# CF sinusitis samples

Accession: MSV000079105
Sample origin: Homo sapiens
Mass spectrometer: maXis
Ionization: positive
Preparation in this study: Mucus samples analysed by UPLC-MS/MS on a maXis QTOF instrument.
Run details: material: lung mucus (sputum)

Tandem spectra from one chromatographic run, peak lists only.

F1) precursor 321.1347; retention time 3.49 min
major at m/z 98.9761; 105.0724; 107.0482; 114.0000; 124.0086; 129.0294; 141.0299; 147.0429; 173.9570; 182.9665; 183.0445; 221.0362; 230.9312; 236.8782; 238.8781; 239.9435; 247.9317; 252.9056; 252.9287; 264.9026; 274.8874; 278.9131; 286.0893; 288.0653; 296.9168; 297.9167; 299.8987; 306.9044.

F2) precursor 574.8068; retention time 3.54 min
major at m/z 120.0809; 145.0619; 166.0860; 187.1084; 227.1765; 448.1328; 502.7768; 503.2801.
moderate at m/z 159.0989; 188.1088; 243.1324; 379.1718; 382.1617; 393.2000; 411.7323; 413.2035; 415.8332; 427.8792; 435.7240; 436.7384; 439.9426; 440.3518; 467.4511; 473.6807; 503.7838; 505.7875; 508.4048; 520.5475.

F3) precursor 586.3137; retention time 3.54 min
major at m/z 243.1732.
moderate at m/z 102.0588; 120.0667; 132.1039; 183.1469; 199.0648; 215.1085; 215.1286; 217.0811; 225.1353; 227.0693; 243.1324; 244.1772; 245.0794; 283.1984; 307.1555; 355.1391; 384.1172; 385.1672; 395.8128; 417.7062; 418.8540; 459.1707; 472.6937; 474.9637; 477.3217; 496.7069; 560.2542.

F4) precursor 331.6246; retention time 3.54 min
major at m/z 120.0806; 170.0653; 180.0199; 184.0341; 191.9496; 214.9175; 219.9487; 223.1063; 224.8965; 231.9110; 232.9207; 233.8936; 233.9180; 238.0329; 238.1281; 248.9054; 260.9233; 268.8985; 272.8899; 279.9124; 286.1802; 288.0552; 290.8995; 292.9158; 299.9047; 300.0469; 308.9090; 328.1187.

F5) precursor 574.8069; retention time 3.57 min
major at m/z 120.0841; 166.0861; 217.1273; 273.1413; 390.7059; 396.3871; 407.8446; 419.1799; 434.7567; 445.1382; 452.2795; 461.4935; 470.3212; 473.6504; 482.4925; 483.7522; 485.9960; 486.2461; 492.1931; 492.2549; 502.7660; 506.2666; 507.9786; 521.2697; 525.1254; 565.5188; 566.8068; 567.9066.

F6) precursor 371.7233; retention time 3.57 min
major at m/z 106.0514; 183.1514; 187.1086; 211.1455.
moderate at m/z 120.0813; 123.1192; 135.0897; 178.0573; 184.9640; 188.1075; 212.1533; 215.1077; 219.1343; 227.0595; 228.1749; 255.1185; 267.7770; 276.0699; 281.2191; 282.0808; 282.2199; 310.2187; 312.1599; 312.8964; 330.9185; 338.9005; 344.8742; 369.1782.

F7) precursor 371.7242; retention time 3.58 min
major at m/z 187.1100; 197.0901; 198.9675; 211.1471; 214.0794; 215.0969; 225.9782; 287.9100; 291.1100; 293.8669; 297.9855; 310.2130; 320.8911; 322.1474; 351.0292.
moderate at m/z 183.1494; 187.1290; 194.9085; 266.1609; 293.1339; 296.8597; 300.9853; 311.2169; 312.1663; 322.6691; 349.6659; 354.9553; 360.3676.

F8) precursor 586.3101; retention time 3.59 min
major at m/z 243.1713; 245.0789; 317.1907; 584.3051.
moderate at m/z 130.1032; 145.0994; 157.0580; 171.1232; 184.1583; 198.0916; 207.0677; 217.0921; 226.1338; 227.1105; 229.1533; 235.1035; 244.1665; 249.1271; 284.1638; 351.1709; 354.8279; 363.8821; 391.2371; 431.3442; 472.1832; 472.2178; 488.3241; 569.1594.

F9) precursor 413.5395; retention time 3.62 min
major at m/z 101.0700; 127.0881; 187.1436; 226.1907; 235.1402; 261.8794; 292.9098; 301.1426; 311.6679; 312.9305; 321.8367; 323.9037; 331.8605; 336.8642; 346.8877; 348.1566; 352.8784; 355.8745; 357.1447; 364.1517; 370.8876; 372.8831; 388.1609; 388.8905; 401.7224; 409.8727.
moderate at m/z 306.3538; 344.8631.

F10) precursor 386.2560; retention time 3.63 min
major at m/z 116.1091; 132.0811; 150.0604; 158.1192; 158.9678; 162.1097; 199.9672; 215.1413; 227.1045; 251.9085; 265.1262; 270.9290; 273.8720; 279.9224; 281.8937; 283.1582; 287.9370; 297.8961; 306.9079; 308.9195; 310.9130; 312.1459; 318.8802; 319.1539; 332.3418; 334.8874; 370.8818; 383.1700.

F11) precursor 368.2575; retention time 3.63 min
major at m/z 158.1203; 269.9210; 280.7254; 326.8941; 358.8882.
moderate at m/z 97.9906; 109.1110; 116.0704; 117.1063; 130.0737; 143.1141; 202.9473; 214.1289; 242.9059; 263.8962; 273.8720; 281.8937; 282.8636; 289.9160; 292.9022; 301.8975; 302.9417; 306.9184; 320.9305; 323.0768; 329.8858; 335.0986; 347.6591.

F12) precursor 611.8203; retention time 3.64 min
major at m/z 110.0735; 120.0819; 199.1828; 213.1631; 215.0998; 217.0862; 297.1906; 382.2122; 431.7535; 441.7352; 442.2431; 444.2636; 445.2642; 466.7844; 472.2560; 494.2490; 499.2873; 500.4308; 501.7941; 515.7908; 519.3132; 528.7482; 554.2770; 554.7422; 554.7957; 555.2954; 562.4940; 611.8239.
